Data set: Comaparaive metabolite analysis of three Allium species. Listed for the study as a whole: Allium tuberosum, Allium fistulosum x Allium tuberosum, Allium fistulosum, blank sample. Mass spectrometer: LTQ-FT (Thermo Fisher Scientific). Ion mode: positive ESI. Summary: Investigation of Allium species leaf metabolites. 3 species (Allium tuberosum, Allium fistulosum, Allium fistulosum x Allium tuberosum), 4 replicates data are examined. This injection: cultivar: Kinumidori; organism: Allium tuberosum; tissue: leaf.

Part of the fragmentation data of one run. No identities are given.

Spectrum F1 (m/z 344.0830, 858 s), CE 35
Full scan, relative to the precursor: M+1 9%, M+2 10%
{"mz_array": [179.0150,178.0748,166.1119,161.1209,160.0492,149.0375,103.1242],
 "intensity_array": [100.0,66.3,1.7,3.1,4.8,50.2,4.1]}

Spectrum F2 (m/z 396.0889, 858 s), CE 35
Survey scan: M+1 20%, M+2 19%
{"mz_array": [378.3055,355.0100,338.0574,305.9933,267.1212,266.0643,265.0942,250.0928,249.1161,231.0226,209.0620,177.1190,160.0817],
 "intensity_array": [1.1,3.3,1.9,100.0,21.2,9.5,4.6,1.6,1.3,1.2,3.9,24.8,3.7]}

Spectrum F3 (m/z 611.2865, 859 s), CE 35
{"mz_array": [593.2119,592.1899,579.3566,578.3193,577.6365,561.2161,450.2823,449.2731,448.2701,438.1321,437.1997,436.2393,435.3156,399.2911,398.2802,397.2726,369.2048,368.2724,367.3165,366.2644,365.2048,337.3909,237.1221,236.2086,224.2745,196.2107,195.0614,174.1878],
 "intensity_array": [4.7,4.9,8.0,31.6,3.3,1.9,17.8,96.6,38.9,3.1,12.1,8.1,3.1,14.2,100.0,46.6,9.5,5.7,3.5,12.3,4.9,2.3,4.1,5.7,2.0,6.2,13.1,1.9]}

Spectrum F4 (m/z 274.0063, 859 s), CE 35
{"mz_array": [259.2249,257.1119,256.1432,250.7891,245.9708,244.2868,242.1315,239.1485,234.0543,233.0646,229.9961,228.0678,217.1136,216.0601,214.1319,212.1521,210.1194,204.0519,203.2436,201.1135,198.2053,186.0040,185.0296,167.0358,157.1566,151.1590,135.1734,132.8682],
 "intensity_array": [7.6,25.3,100.0,33.1,59.9,10.1,6.5,9.8,14.1,39.3,47.3,52.4,12.8,10.8,12.5,11.9,14.1,5.8,12.4,9.3,8.2,7.8,27.2,7.3,34.1,9.0,9.1,7.1]}

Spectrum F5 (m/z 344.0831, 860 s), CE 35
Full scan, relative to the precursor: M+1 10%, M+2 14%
{"mz_array": [179.0677,178.0916,166.1290,161.1416,160.1745,149.0959,132.1096,103.1154],
 "intensity_array": [100.0,61.9,1.5,3.4,5.2,48.0,1.0,5.1]}

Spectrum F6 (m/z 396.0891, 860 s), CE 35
{"mz_array": [378.1904,355.0851,338.0607,321.2144,306.0732,267.0573,266.1962,265.1284,249.9502,248.9578,247.9625,232.0993,230.9949,208.9445,177.0071,160.0614],
 "intensity_array": [2.0,3.0,1.7,1.2,100.0,30.1,18.7,8.2,2.4,2.5,1.5,1.3,1.1,3.7,28.1,3.7]}

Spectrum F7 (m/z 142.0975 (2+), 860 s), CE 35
{"mz_array": [130.4047,124.1175,121.5639,114.0214,98.0848,96.1260],
 "intensity_array": [1.1,1.8,3.0,9.0,100.0,1.3]}

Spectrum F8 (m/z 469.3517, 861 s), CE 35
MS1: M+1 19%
{"mz_array": [457.6560,453.0477,451.9666,451.0110,445.8264,433.1987,423.1335,412.1764,409.1739,407.1072,406.3905,405.1537,387.3925,383.1304,378.6725,363.1123,354.2290,353.0900,351.1190,349.2549,337.1419,307.1068,289.1276,266.0243,265.2280,237.2409,234.9871,215.1792],
 "intensity_array": [7.7,8.7,4.8,100.0,4.4,9.7,8.2,4.1,5.0,9.2,5.4,5.4,4.6,4.2,12.2,13.3,4.8,5.3,27.7,4.5,6.5,11.9,3.8,6.7,6.0,3.9,4.4,3.7]}

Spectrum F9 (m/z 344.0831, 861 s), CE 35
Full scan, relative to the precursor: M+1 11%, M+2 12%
{"mz_array": [179.0254,178.0836,166.1474,161.1797,160.0374,149.0286],
 "intensity_array": [100.0,63.8,2.9,3.1,5.4,49.1]}

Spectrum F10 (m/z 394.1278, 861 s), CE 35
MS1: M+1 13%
{"mz_array": [376.0916,330.2117,319.1480,265.0631,247.9901,247.0967,230.1333,162.1427],
 "intensity_array": [1.6,1.0,4.2,100.0,11.2,4.5,4.9,3.1]}

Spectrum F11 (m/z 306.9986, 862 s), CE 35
{"mz_array": [298.3627,290.2556,289.1150,288.1548,285.2877,283.7963,283.1589,280.1422,279.3419,276.7675,271.2422,269.7203,265.8732,262.8683,261.0248,259.3147,249.1732,245.1596,243.9321,241.3065,234.8479,231.1476,217.0562,189.0796,171.8853,145.1417,132.1670,129.9825],
 "intensity_array": [17.5,1.5,20.4,2.4,1.3,7.1,4.0,2.1,2.4,1.7,1.9,6.1,100.0,3.6,13.5,2.2,2.5,1.6,2.0,1.9,1.8,1.9,2.7,2.6,1.9,1.7,1.6,14.6]}

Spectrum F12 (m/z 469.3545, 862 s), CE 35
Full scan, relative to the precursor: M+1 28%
{"mz_array": [459.9835,452.1523,451.1013,442.6517,434.3782,432.9023,427.9743,425.1184,423.2314,413.0977,406.8485,405.3089,393.2819,387.0991,378.7476,376.9687,371.0488,362.7568,353.2495,351.0228,337.1852,321.3254,307.1101,277.1775,266.1583,265.0656,247.0609,172.9922],
 "intensity_array": [5.5,8.3,100.0,5.1,3.6,8.9,7.0,10.3,11.2,5.6,6.2,10.1,4.0,5.6,4.3,3.6,5.3,6.5,5.8,25.4,5.3,7.7,13.5,3.5,5.5,3.5,3.4,3.4]}

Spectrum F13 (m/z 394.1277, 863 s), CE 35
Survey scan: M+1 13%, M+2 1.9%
{"mz_array": [376.1712,319.1917,265.0906,248.0602,247.2961,230.0498,162.0329],
 "intensity_array": [1.9,4.3,100.0,10.9,4.7,6.7,3.6]}

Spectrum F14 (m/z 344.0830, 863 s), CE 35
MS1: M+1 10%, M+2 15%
{"mz_array": [179.0660,178.0767,166.0947,161.1046,160.0831,149.1173],
 "intensity_array": [100.0,68.9,2.0,3.1,5.2,49.1]}

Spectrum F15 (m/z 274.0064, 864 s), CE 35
{"mz_array": [264.9766,259.1613,258.1537,257.1354,256.1381,252.0152,245.9573,244.0189,241.9861,238.8367,236.1519,232.9713,232.1580,230.0898,227.9807,221.1856,212.0603,211.2469,210.2037,198.1075,188.9632,168.1257,160.1777,157.1381,153.0954,141.1120,135.0940,129.9976],
 "intensity_array": [36.0,11.9,9.0,22.5,100.0,7.8,44.6,14.8,15.2,16.5,9.1,23.8,7.5,42.5,74.5,10.0,8.4,17.4,20.1,10.0,12.0,10.6,7.2,8.2,16.7,8.1,9.6,10.2]}

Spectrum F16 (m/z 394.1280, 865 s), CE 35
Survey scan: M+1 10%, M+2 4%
{"mz_array": [376.1892,319.1081,265.0802,248.0253,247.1972,230.1248,162.0965],
 "intensity_array": [1.2,3.6,100.0,11.2,4.5,5.0,3.8]}

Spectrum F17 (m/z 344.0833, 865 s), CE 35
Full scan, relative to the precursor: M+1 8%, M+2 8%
{"mz_array": [179.0670,178.1044,166.0826,161.1181,160.0296,149.0757,103.1272],
 "intensity_array": [100.0,67.8,2.2,3.9,5.1,49.8,4.4]}

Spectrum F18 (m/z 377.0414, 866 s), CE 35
{"mz_array": [361.0856,359.1247,309.0128,307.9620],
 "intensity_array": [3.4,3.4,100.0,32.0]}

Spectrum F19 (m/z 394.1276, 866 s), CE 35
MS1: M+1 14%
{"mz_array": [376.1661,319.0771,265.0689,248.0351,247.1960,230.0500,162.0974],
 "intensity_array": [1.3,4.1,100.0,12.4,4.0,7.4,3.8]}

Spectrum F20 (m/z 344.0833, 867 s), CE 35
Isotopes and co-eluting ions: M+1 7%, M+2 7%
{"mz_array": [325.9553,179.0060,178.0841,166.1324,161.0325,160.0474,149.0294,103.1281],
 "intensity_array": [1.5,100.0,65.7,1.8,3.4,4.8,52.3,5.9]}

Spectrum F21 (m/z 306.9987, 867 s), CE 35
{"mz_array": [298.6904,298.0068,291.1020,289.1769,288.3291,286.3413,283.8236,283.0685,278.8007,276.8977,265.8566,263.0620,262.1992,261.1518,260.2047,245.1112,217.0088,144.1170,132.1082,130.1341],
 "intensity_array": [8.3,5.5,1.3,10.8,3.9,1.4,5.0,4.0,1.6,1.3,100.0,2.8,1.1,6.0,1.5,1.2,1.1,3.2,1.8,8.7]}

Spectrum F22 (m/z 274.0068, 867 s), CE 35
{"mz_array": [264.9633,259.1256,257.1627,256.2806,253.0837,246.2160,239.0125,237.1074,233.8885,232.9418,229.8795,227.9864,217.1484,215.0160,211.9801,210.1283,203.8131,203.0699,202.0494,191.0170,185.8820,185.0922,175.1420,169.2142,157.1667,144.9736,129.1229,111.9136],
 "intensity_array": [39.0,15.9,52.0,100.0,19.9,56.1,26.4,11.7,13.8,53.8,38.3,35.8,43.5,25.3,24.6,47.5,10.3,27.1,16.5,13.2,16.2,28.4,30.2,19.6,15.0,13.5,10.9,12.9]}

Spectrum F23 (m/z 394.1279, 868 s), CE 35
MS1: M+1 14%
{"mz_array": [376.1546,319.1461,265.0800,248.0194,247.1926,230.0233,162.1299],
 "intensity_array": [1.2,4.0,100.0,11.7,4.3,6.7,3.5]}

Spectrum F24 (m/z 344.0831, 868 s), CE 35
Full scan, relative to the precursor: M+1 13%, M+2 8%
{"mz_array": [327.1472,326.0798,303.0284,279.7796,276.1116,179.0203,178.0766,166.0902,161.0948,160.1443,149.0518,103.0704],
 "intensity_array": [1.0,2.2,1.3,1.4,1.0,100.0,66.5,1.3,2.5,4.1,47.2,4.9]}

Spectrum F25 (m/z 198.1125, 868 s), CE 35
{"mz_array": [181.0825],
 "intensity_array": [100.0]}

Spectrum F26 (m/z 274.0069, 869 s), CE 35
{"mz_array": [257.9690,257.0786,256.1344,251.1791,247.1554,246.1100,245.2518,240.1153,238.8781,232.8482,229.9941,228.2039,226.1177,219.1119,218.1258,217.2415,211.2137,210.1675,197.0757,189.1961,188.1220,185.0766,178.1266,175.1971,167.1162,153.0203,135.1492,129.0782],
 "intensity_array": [5.3,18.6,100.0,10.2,9.8,26.8,10.9,4.6,9.1,16.7,10.7,35.1,5.7,7.4,13.8,6.0,7.3,14.7,5.5,7.8,7.4,16.3,6.3,12.7,11.9,5.9,6.6,7.4]}

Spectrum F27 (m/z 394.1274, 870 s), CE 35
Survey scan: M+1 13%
{"mz_array": [376.0388,319.1424,265.0470,248.1279,247.2268,229.9989,162.1323],
 "intensity_array": [2.8,3.4,100.0,10.9,4.3,5.6,3.9]}

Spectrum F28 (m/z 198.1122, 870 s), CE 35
{"mz_array": [181.1159],
 "intensity_array": [100.0]}

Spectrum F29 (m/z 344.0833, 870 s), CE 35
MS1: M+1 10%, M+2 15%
{"mz_array": [335.6867,327.2720,326.1800,325.1677,302.9222,276.0899,179.0358,178.0852,166.0674,161.1038,159.9665,149.0103,130.0992,103.1278],
 "intensity_array": [1.1,1.2,1.8,1.1,1.4,1.7,100.0,64.4,1.9,2.8,4.7,47.1,1.5,5.4]}

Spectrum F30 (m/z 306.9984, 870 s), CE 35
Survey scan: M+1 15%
{"mz_array": [298.6774,297.9944,289.1862,283.6864,283.0582,275.7353,265.8634,263.0409,261.0868,260.0400,130.0871],
 "intensity_array": [5.2,2.2,5.4,5.0,1.6,2.9,100.0,1.1,5.6,1.4,3.3]}

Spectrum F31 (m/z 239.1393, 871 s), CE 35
{"mz_array": [235.1297,230.2397,228.9211,225.1540,223.9977,223.1081,222.1944,221.1159,218.2166,202.9698,198.8757,198.0726,195.0478,193.9644,193.1379,189.1595,185.1610,179.0036,176.9703,166.9702,163.0021,161.1963,144.8846,144.0701,126.0379,124.8854,117.0829,109.0326],
 "intensity_array": [4.9,11.7,8.0,7.0,7.9,100.0,10.8,84.5,8.0,21.1,4.1,54.3,55.0,5.5,21.4,5.2,3.4,3.5,5.5,10.7,10.4,3.7,3.1,5.4,5.1,5.0,3.8,9.9]}

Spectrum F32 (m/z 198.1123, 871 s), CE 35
{"mz_array": [181.1140,97.1635],
 "intensity_array": [100.0,1.2]}

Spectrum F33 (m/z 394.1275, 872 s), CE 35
{"mz_array": [376.1500,319.1687,265.0608,248.1144,247.1764,230.0607,162.0237],
 "intensity_array": [2.9,5.6,100.0,12.4,5.3,6.7,3.6]}

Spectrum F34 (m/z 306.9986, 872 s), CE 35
{"mz_array": [289.2533,283.8807,283.2314,279.2173,269.7249,265.8311,263.0358,261.2601,144.0796,132.1714,130.1622],
 "intensity_array": [7.4,1.8,5.3,2.1,1.8,100.0,1.5,4.0,1.8,8.7,7.7]}

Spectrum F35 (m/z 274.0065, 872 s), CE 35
{"mz_array": [272.1436,268.9172,266.1035,265.0633,258.9701,257.0841,256.2353,250.8696,246.9599,246.1425,245.1837,239.1886,237.9968,232.9534,230.0152,229.0761,228.0774,226.1819,218.1638,217.1873,211.9702,210.0875,203.2474,201.1375,184.8238,167.0182,162.1820,129.0382],
 "intensity_array": [10.9,15.7,13.9,10.9,15.1,95.0,100.0,12.9,16.7,73.8,15.1,13.6,13.7,31.3,28.5,8.4,32.9,20.2,9.2,12.0,14.6,9.7,16.4,10.2,46.0,26.0,9.4,11.1]}

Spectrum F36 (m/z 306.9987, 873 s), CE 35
{"mz_array": [289.1150,288.1259,283.8831,283.2180,280.2189,279.1612,275.7209,265.8870,261.1358,260.2985,245.0562,244.1151,242.7509,210.9914,144.1163,132.1075,130.1499],
 "intensity_array": [14.7,1.2,3.1,5.4,1.2,2.0,5.3,100.0,6.1,1.2,1.1,1.3,2.4,1.4,2.7,14.5,5.8]}

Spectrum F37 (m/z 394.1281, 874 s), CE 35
{"mz_array": [376.0981,319.2301,265.0456,248.0739,247.1003,230.0560,162.1292,143.9722],
 "intensity_array": [2.2,4.4,100.0,12.8,3.7,6.0,3.3,1.3]}

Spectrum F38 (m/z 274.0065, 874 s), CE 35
{"mz_array": [265.7680,264.7264,257.7932,257.0394,256.1486,250.8369,246.1687,245.2655,239.0775,232.8354,230.1352,228.2663,201.2014,193.0268,190.0626,185.0704,177.1551,173.0486,171.9728,168.9551,167.9646,166.9844,163.1002,162.1768,160.9443,160.1483,153.1165,109.1146],
 "intensity_array": [10.3,12.6,8.2,78.3,100.0,7.8,50.1,14.1,18.9,72.8,20.6,17.9,8.0,6.4,11.8,30.5,8.9,6.9,7.0,13.3,7.3,18.6,7.5,9.4,9.1,9.6,9.7,7.6]}

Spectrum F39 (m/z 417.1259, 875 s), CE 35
{"mz_array": [408.2349,400.0890,399.0675,388.0437,381.8935,372.0674,370.9876,370.0382,348.0252,342.0754,330.2047,320.0939,302.2059,296.1385,278.0533,274.1226,264.2121,257.0135,251.0479,233.1154,217.1379,199.1165,171.0460,167.0942,154.0364],
 "intensity_array": [5.3,86.8,48.8,8.9,2.0,90.8,14.6,3.5,12.2,3.5,2.4,100.0,2.0,9.8,1.3,7.0,14.3,6.8,7.8,1.6,15.5,8.6,3.2,1.7,1.8]}

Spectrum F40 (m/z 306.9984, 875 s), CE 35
{"mz_array": [289.2193,282.8156,278.8601,276.7642,265.9413,262.1749,261.0993,260.1732,259.2191,245.0381,243.2346,178.0701,144.1700,132.1228,130.1702,115.0959],
 "intensity_array": [23.6,2.0,2.8,1.5,100.0,2.6,9.0,1.3,1.7,1.2,1.1,2.0,5.0,41.9,8.4,1.1]}

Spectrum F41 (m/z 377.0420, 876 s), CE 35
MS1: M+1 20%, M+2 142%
{"mz_array": [361.0261,308.9657,307.9931],
 "intensity_array": [1.4,100.0,31.3]}

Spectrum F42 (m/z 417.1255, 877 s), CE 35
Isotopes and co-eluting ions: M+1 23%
{"mz_array": [408.2343,400.1358,399.1689,389.0904,388.0872,381.1944,372.1708,371.1805,370.0590,348.0939,342.1561,330.2380,320.1442,316.2694,302.0516,296.2238,277.9222,274.1483,264.2175,257.0350,251.1663,217.1189,201.1667,199.1756,185.1387,171.1512,167.1686,154.1131],
 "intensity_array": [5.9,85.3,47.7,1.2,8.6,1.5,94.3,16.9,5.0,11.4,3.7,2.5,100.0,1.8,1.7,8.9,1.2,7.6,12.0,6.6,8.6,16.1,2.3,8.4,1.0,2.7,1.4,1.5]}

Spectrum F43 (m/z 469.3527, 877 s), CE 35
{"mz_array": [460.2915,454.1669,452.1171,451.1624,434.0810,433.1532,428.2776,427.6698,426.2050,423.1469,417.8161,413.3615,405.1746,395.7938,394.9773,378.9568,363.0736,352.1658,351.0803,339.0313,335.8026,322.2417,321.2286,319.9754,307.1814,278.9860,271.1346,235.1315],
 "intensity_array": [10.6,18.6,7.4,100.0,6.9,9.7,10.0,8.6,9.5,15.5,8.4,10.5,20.5,13.7,7.7,22.4,16.1,12.2,50.0,6.8,6.3,11.6,28.9,15.3,23.7,6.2,6.5,10.2]}

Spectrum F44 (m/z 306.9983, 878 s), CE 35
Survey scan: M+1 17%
{"mz_array": [291.1130,290.2023,289.0854,284.8373,282.8592,281.7081,279.9680,278.9128,277.1242,276.1901,271.2924,265.9590,265.3221,262.9141,261.9715,261.1575,259.1777,249.1534,244.1219,243.2313,235.1061,231.1893,223.0428,218.0739,217.0750,178.1557,145.1870,130.1064],
 "intensity_array": [3.8,1.4,61.8,1.5,3.5,1.5,2.2,5.3,2.8,1.6,1.6,100.0,9.9,5.0,3.1,10.5,1.8,1.5,1.6,1.4,1.3,1.3,1.2,1.7,1.8,3.3,2.7,10.9]}

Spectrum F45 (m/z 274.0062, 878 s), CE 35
{"mz_array": [257.0674,256.1254,255.0778,252.9102,247.9141,246.1276,245.0404,243.9800,234.7841,234.0413,233.0204,230.0831,227.9700,216.8885,215.9802,215.0215,213.2126,212.1540,210.2389,205.0849,202.1426,189.1773,186.0773,175.1510,157.0340,149.0087,144.9965,129.1472],
 "intensity_array": [33.6,100.0,56.1,17.2,17.4,66.7,19.5,10.2,18.9,12.7,82.2,26.5,75.0,31.5,24.4,11.5,11.1,25.5,33.5,13.1,12.0,21.7,12.9,25.8,18.6,14.5,11.8,19.2]}

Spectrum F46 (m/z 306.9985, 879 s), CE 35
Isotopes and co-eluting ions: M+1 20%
{"mz_array": [297.2545,289.1177,284.2879,282.9968,279.8762,277.0431,269.8299,265.8619,263.0497,262.2039,261.0553,259.7647,235.0303,217.1443,144.1724,132.1694,130.1609],
 "intensity_array": [1.0,35.2,1.0,4.0,1.8,1.5,1.9,100.0,1.1,1.4,9.5,1.7,1.4,1.5,4.2,48.2,9.8]}

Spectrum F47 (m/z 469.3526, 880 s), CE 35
{"mz_array": [460.0559,452.0115,451.0150,432.8170,427.8778,426.1657,425.1631,424.0979,423.3847,412.2488,409.2500,389.0803,386.1713,381.1205,380.0395,379.0396,363.0026,353.1063,350.9230,339.3620,337.0518,335.1485,322.2154,320.9324,320.0521,307.1018,294.0951,289.1406],
 "intensity_array": [13.4,19.6,100.0,11.2,16.2,12.5,13.8,18.2,9.3,10.3,20.3,14.9,20.1,17.3,18.9,16.7,27.0,26.9,30.4,11.3,13.8,10.4,17.9,14.2,11.5,47.4,8.5,11.6]}

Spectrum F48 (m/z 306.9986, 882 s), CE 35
{"mz_array": [291.1070,289.1093,282.9144,280.0619,279.1757,269.7733,265.8784,263.0012,261.9579,261.0928,250.8540,249.0067,247.1914,244.2495,235.0497,217.0714,211.2273,178.1562,143.8759,132.1213,130.1608],
 "intensity_array": [1.2,28.7,2.2,2.8,1.5,5.9,100.0,1.7,1.5,8.3,1.2,1.1,1.0,1.6,2.2,2.0,1.2,2.4,1.7,31.0,8.5]}

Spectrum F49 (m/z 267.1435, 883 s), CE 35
{"mz_array": [257.9503,252.0478,251.0558,248.9509,244.2686,239.9092,238.8412,234.9444,230.8930,226.0452,225.0997,223.0573,222.1722,220.9448,213.1281,210.9718,207.1020,203.1678,200.0555,195.0725,193.1329,163.0478,145.1095,130.1541,122.8885,120.1102,109.1249,105.0640],
 "intensity_array": [10.2,62.7,100.0,66.4,4.3,2.5,14.3,2.2,5.3,4.6,3.3,9.9,2.8,25.0,4.3,6.2,5.4,2.4,1.9,2.4,2.4,3.5,2.9,17.7,2.0,14.0,4.7,22.4]}

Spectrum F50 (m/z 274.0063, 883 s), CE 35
{"mz_array": [261.7719,257.1395,256.1687,250.8650,246.1106,245.1548,240.7692,233.9577,232.9354,231.9310,230.0706,229.1254,228.1203,226.1150,218.0810,217.1855,215.9134,210.1667,202.9933,201.1548,199.8797,199.0687,184.9100,173.2220,171.1696,153.1642,148.1739,144.0519],
 "intensity_array": [36.2,37.7,69.9,11.9,100.0,11.0,12.8,25.4,25.5,8.0,12.2,11.9,42.8,13.3,16.9,32.3,9.3,8.0,11.0,36.3,7.5,6.3,5.6,7.1,7.5,19.8,10.7,11.9]}

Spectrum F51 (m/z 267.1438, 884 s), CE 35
{"mz_array": [253.0900,251.9575,251.0077,249.0081,244.1867,240.0503,238.9288,235.7942,226.1090,225.1517,223.0153,220.9747,216.8824,213.1185,207.1635,203.9855,202.8412,202.1048,174.2132,169.1000,162.8692,154.8055,149.1708,130.0753,120.0314,111.0860,105.1083,87.0815],
 "intensity_array": [3.6,75.4,100.0,67.6,4.5,6.3,20.1,1.8,6.5,8.9,9.0,30.9,2.5,2.5,3.0,1.8,3.2,3.1,1.4,2.2,4.3,1.5,1.6,9.1,13.5,1.9,19.9,5.5]}
